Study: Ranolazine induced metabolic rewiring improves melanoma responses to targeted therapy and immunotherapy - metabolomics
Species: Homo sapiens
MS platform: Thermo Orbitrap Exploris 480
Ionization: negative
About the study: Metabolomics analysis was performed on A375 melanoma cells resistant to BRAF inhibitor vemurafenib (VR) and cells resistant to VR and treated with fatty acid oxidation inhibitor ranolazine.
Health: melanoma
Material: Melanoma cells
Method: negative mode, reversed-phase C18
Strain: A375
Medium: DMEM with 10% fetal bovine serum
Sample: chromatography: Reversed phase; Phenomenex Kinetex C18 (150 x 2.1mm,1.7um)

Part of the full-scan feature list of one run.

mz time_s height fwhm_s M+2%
389.326 183 2.6e5 5 -
391.315 183 7.0e5 12 -
659.372 183 6.2e5 4 38
733.503 183 4.7e5 6 -
669.401 183 3.6e5 3 -
759.519 183 2.4e5 5 -
98.619 183 1.2e5 1 -
154.966 183 1.1e5 21 -
98.730 183 5.8e4 5 -
417.155 183 5.7e4 2 -
741.331 183 2.6e5 4 -
329.288 183 1.6e5 11 -
705.571 183 1.1e5 8 -
357.280 183 8.9e4 1 -
125.900 183 5.1e4 4 -
686.391 184 2.6e5 4 -
132.868 184 1.5e5 17 -
669.299 184 1.1e5 6 -
506.289 184 7.3e4 4 -
84.009 184 6.1e4 14 -
299.150 184 5.6e4 4 -
491.359 184 8.7e4 2 -
599.526 185 4.1e5 2 -
467.315 185 1.1e5 2 -
327.180 185 7.8e4 7 -
808.606 185 7.8e4 3 -
129.092 185 4.9e4 4 -
242.176 185 9.9e4 3 -
395.151 185 9.8e4 4 -
217.854 185 7.5e4 22 -
276.054 185 5.6e4 4 -
135.895 185 3.8e5 15 -
663.506 185 6.5e4 3 -
137.941 185 5.7e4 3 -
315.254 185 5.7e4 2 -
273.098 185 5.4e4 6 -
125.900 185 5.3e4 3 -
275.054 185 5.6e5 16 35
313.192 185 5.1e5 3 39
301.238 185 4.6e5 2 -
